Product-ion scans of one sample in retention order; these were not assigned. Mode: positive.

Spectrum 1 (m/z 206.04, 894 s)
124.0828 : 292
123.0769 : 291
91.0518 : 1000

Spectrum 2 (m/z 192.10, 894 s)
192.1788 : 1000

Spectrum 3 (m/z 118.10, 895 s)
76.9325 : 312
72.9390 : 143
61.9278 : 75
59.9292 : 125
59.0721 : 384
58.0650 : 1000
57.9341 : 49

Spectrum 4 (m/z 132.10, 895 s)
132.1016 : 83
103.9560 : 296
102.9471 : 74
90.9007 : 69
89.9285 : 23
62.9284 : 1000

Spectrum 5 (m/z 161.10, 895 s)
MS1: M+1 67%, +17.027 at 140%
161.1038 : 330
146.0921 : 210
143.0795 : 207
133.0632 : 1000
128.0584 : 196
119.0838 : 567
91.0558 : 165
77.0457 : 228
65.0411 : 70
56.9622 : 196

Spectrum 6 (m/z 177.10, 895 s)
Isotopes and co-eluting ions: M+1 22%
149.0246 : 626
135.9238 : 1000
121.0333 : 70
94.9009 : 500
91.0571 : 228
65.0382 : 129
57.9316 : 109

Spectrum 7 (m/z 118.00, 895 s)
98.9584 : 30
76.9310 : 274
72.9342 : 51
71.9280 : 76
61.9284 : 112
59.9481 : 35
59.9372 : 35
59.9291 : 81
59.0725 : 329
58.0649 : 1000
56.0496 : 34
55.0560 : 84

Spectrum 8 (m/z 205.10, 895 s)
149.0280 : 96
145.9710 : 63
123.0805 : 1000
93.0711 : 101
67.0537 : 64

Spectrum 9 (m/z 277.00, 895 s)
259.1776 : 1000
259.1254 : 800
256.0207 : 597
79.0541 : 221

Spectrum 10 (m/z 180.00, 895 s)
79.0528 : 1000

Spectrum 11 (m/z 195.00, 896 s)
167.0712 : 1000
165.0748 : 22
163.0718 : 172
149.0592 : 597
139.0413 : 60
135.1159 : 39
121.0612 : 37
121.0295 : 569
119.0845 : 37
95.0482 : 616
93.0354 : 114
81.0660 : 61
77.0370 : 333
65.0396 : 28
57.0693 : 25
51.0218 : 108

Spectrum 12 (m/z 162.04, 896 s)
147.1023 : 49
146.0939 : 97
144.0622 : 48
134.0753 : 69
123.0097 : 22
116.0729 : 471
115.9630 : 43
88.0767 : 38
73.0281 : 1000
72.0443 : 34
70.0659 : 154
57.9380 : 46

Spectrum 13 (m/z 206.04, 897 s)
160.0891 : 1000

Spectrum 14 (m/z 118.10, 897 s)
98.9590 : 58
76.9318 : 183
72.9382 : 49
71.9365 : 24
61.9271 : 112
59.9294 : 145
59.0728 : 318
58.0647 : 1000

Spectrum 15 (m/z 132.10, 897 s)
103.9566 : 238
102.9526 : 158
90.9011 : 85
62.9288 : 1000
61.9274 : 26

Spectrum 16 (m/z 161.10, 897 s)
161.0968 : 420
146.0826 : 1000
146.0726 : 600
133.0655 : 573
133.0585 : 286
119.0877 : 722
105.0771 : 679
91.0525 : 474
77.0380 : 436
55.9351 : 248

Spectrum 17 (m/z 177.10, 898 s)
149.0220 : 1000
148.9915 : 142
135.9247 : 779
119.0484 : 190
107.0519 : 60
98.9578 : 58
95.0879 : 113
94.8994 : 906
77.0390 : 204
59.9285 : 135
55.0550 : 86

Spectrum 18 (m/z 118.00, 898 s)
76.9314 : 244
72.9351 : 42
72.0799 : 55
61.9257 : 26
59.9303 : 114
59.9242 : 38
59.0722 : 400
58.0646 : 1000
57.9348 : 74
57.0571 : 37
56.0471 : 24

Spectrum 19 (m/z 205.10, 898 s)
175.1210 : 200
149.0251 : 414
123.0794 : 1000
95.0920 : 147

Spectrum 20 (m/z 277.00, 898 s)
261.0776 : 415
259.1649 : 620
235.1696 : 722
213.1698 : 1000
209.9274 : 745
163.0716 : 109
133.0680 : 395
128.0609 : 97
127.8653 : 194
123.1193 : 285
117.0669 : 93
105.0684 : 351
71.0895 : 217
57.0678 : 194

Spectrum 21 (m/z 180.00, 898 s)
73.0272 : 1000

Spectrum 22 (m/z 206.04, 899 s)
77.0397 : 1000

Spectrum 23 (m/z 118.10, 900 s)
98.9642 : 79
76.9322 : 318
72.9342 : 81
71.9312 : 67
61.9275 : 152
59.9309 : 319
59.0725 : 295
58.0645 : 1000
55.9350 : 35

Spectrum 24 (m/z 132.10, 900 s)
103.9652 : 31
103.9522 : 184
102.9516 : 397
90.9375 : 57
89.9347 : 57
62.9284 : 1000
61.9278 : 227

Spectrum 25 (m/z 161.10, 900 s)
146.0855 : 1000
133.0981 : 106
133.0696 : 106
133.0599 : 636
105.0709 : 141
91.0553 : 88
56.9655 : 69

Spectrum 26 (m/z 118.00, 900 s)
99.9500 : 39
76.9335 : 300
72.9383 : 196
71.9297 : 20
61.9289 : 81
59.9308 : 210
59.0794 : 36
59.0728 : 242
58.0647 : 1000
57.9327 : 36

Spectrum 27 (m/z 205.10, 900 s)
149.0224 : 401
123.0801 : 1000
118.0664 : 45
91.0519 : 392
67.0501 : 50

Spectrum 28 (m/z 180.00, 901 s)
134.0965 : 1000
79.0599 : 384
73.0265 : 246
57.0348 : 109

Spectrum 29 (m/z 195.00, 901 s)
167.0694 : 1000
163.0798 : 52
152.0847 : 50
149.0644 : 374
139.0386 : 24
121.0267 : 662
107.0834 : 42
95.0498 : 974
93.0343 : 166
77.0378 : 514
65.0381 : 187

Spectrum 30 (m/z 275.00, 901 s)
240.1034 : 433
233.8683 : 117
222.0233 : 76
217.1039 : 75
215.8651 : 112
208.0083 : 293
193.1210 : 106
192.9583 : 371
184.0722 : 1000
184.0632 : 362
171.1072 : 233
162.9467 : 756
136.9305 : 282
135.9213 : 252
127.8821 : 86
125.0943 : 199
118.9220 : 349
112.9930 : 486
104.1064 : 298
99.1138 : 76
57.0687 : 77
56.9629 : 77

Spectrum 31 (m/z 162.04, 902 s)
146.0955 : 247
116.0783 : 49
116.0682 : 370
98.9606 : 102
88.0765 : 64
73.0283 : 1000
70.0690 : 143

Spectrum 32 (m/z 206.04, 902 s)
73.0291 : 1000

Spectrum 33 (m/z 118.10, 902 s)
76.9344 : 176
72.9338 : 66
61.9275 : 99
59.9299 : 114
59.0721 : 414
58.0648 : 1000
57.9307 : 35

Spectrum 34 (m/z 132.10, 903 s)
103.9550 : 387
102.9517 : 163
63.9277 : 86
62.9290 : 1000
61.9268 : 84
55.9338 : 60

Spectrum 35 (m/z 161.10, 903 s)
161.0997 : 770
133.0601 : 1000
128.0675 : 294
117.0679 : 375

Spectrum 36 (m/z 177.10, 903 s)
159.0832 : 85
159.0698 : 42
149.0218 : 492
135.9275 : 1000
107.0456 : 69
94.9010 : 641
93.0312 : 97
91.0526 : 391
77.0344 : 250
65.0397 : 162
57.9355 : 51

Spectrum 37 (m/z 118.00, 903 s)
89.9449 : 42
76.9330 : 102
72.9371 : 183
71.9287 : 50
61.9283 : 174
59.9344 : 69
59.9288 : 74
59.0729 : 336
58.0667 : 1000
55.9364 : 82
55.0542 : 22

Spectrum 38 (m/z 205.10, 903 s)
149.0228 : 476
135.1163 : 113
123.0930 : 162
123.0790 : 1000
107.0887 : 50
67.0523 : 40

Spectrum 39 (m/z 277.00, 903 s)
217.1884 : 1000
161.1327 : 287

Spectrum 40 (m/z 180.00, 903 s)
108.0762 : 1000
69.0680 : 107

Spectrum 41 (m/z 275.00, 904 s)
257.1808 : 1000
256.8833 : 571
247.1495 : 280
233.1502 : 136
232.1566 : 679
171.0973 : 175
159.0787 : 112
145.1046 : 429
133.1016 : 308
131.0810 : 204
125.0946 : 598
118.9162 : 486
112.9904 : 568

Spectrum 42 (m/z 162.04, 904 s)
146.0993 : 53
132.0817 : 50
116.0695 : 386
115.9628 : 94
99.9684 : 66
98.9625 : 33
73.0284 : 1000
70.0699 : 55
70.0622 : 92
57.9346 : 50

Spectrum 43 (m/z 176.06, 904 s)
160.1193 : 1000

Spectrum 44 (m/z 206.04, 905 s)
146.0686 : 723
124.0832 : 1000

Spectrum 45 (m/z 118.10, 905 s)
76.9315 : 188
72.9413 : 69
72.9341 : 27
61.9294 : 118
59.9290 : 106
59.0734 : 272
58.0750 : 141
58.0648 : 1000
57.9344 : 72

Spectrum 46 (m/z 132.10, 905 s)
103.9565 : 454
90.9067 : 92
62.9292 : 1000
59.9325 : 38

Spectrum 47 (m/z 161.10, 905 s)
146.0824 : 1000
133.0629 : 465
128.0588 : 163
119.0841 : 236
91.0518 : 206

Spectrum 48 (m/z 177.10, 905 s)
159.0800 : 632
149.0235 : 1000
135.9218 : 750
105.0686 : 79
94.9006 : 723
93.0421 : 112
93.0299 : 37
91.0534 : 147
65.0413 : 187

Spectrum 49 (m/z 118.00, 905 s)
98.9637 : 146
76.9325 : 205
75.9479 : 51
72.9404 : 38
61.9276 : 116
59.9298 : 109
59.0728 : 333
58.0649 : 1000
55.9318 : 49

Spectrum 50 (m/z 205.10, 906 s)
149.0254 : 248
145.1089 : 44
123.0808 : 1000
91.0534 : 141

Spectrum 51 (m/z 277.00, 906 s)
235.1665 : 1000
217.2072 : 469
175.1150 : 631
133.0997 : 550
125.0560 : 237
95.0860 : 103
81.0739 : 191

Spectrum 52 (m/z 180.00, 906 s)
180.1641 : 1000
180.0978 : 1000

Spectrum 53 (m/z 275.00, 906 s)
257.1754 : 769
232.1438 : 512
217.1179 : 1000
215.8675 : 352
193.1241 : 133
171.1023 : 565
159.1179 : 182
135.1130 : 279
117.0732 : 52
97.0958 : 95
67.0535 : 236

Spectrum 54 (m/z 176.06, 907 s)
160.1041 : 1000
145.0935 : 952

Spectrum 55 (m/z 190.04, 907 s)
148.8979 : 1000

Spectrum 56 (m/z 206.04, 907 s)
123.0812 : 1000

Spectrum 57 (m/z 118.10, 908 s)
89.9415 : 98
76.9323 : 247
71.9282 : 59
61.9270 : 205
59.9298 : 403
59.0732 : 302
58.0650 : 1000
57.9365 : 53

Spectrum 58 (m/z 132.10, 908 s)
103.9590 : 245
103.9521 : 67
102.9535 : 133
90.9012 : 50
89.9429 : 50
87.9520 : 25
63.9265 : 42
62.9286 : 1000
61.9275 : 31

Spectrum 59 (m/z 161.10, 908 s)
161.0966 : 1000
133.0967 : 79
133.0647 : 593
121.0996 : 226
116.0726 : 148
114.9548 : 294
91.0542 : 687

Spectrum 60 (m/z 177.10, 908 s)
159.0760 : 433
149.0199 : 1000
135.9250 : 946
135.1105 : 342
117.9354 : 107
94.9009 : 896
93.0348 : 166
91.0591 : 140
79.0550 : 44
59.9276 : 114
57.9354 : 75

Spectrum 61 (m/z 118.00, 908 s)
76.9323 : 159
72.9370 : 158
71.9270 : 24
61.9272 : 104
59.9300 : 142
59.0728 : 268
58.0648 : 1000
57.9322 : 21
56.0515 : 21

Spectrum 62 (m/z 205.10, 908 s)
149.0208 : 293
135.1171 : 372
123.0779 : 1000
121.0281 : 59

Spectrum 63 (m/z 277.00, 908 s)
133.1007 : 788
131.0866 : 391
95.0887 : 1000
95.0778 : 1000
67.0511 : 839
57.0700 : 258

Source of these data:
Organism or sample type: Mus musculus
Mass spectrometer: ABI Sciex 5600 TripleTOF
Material: serum
Treatment: none (chow diet)
Genotype: Ahr knockout (Ahr-/-)
Sample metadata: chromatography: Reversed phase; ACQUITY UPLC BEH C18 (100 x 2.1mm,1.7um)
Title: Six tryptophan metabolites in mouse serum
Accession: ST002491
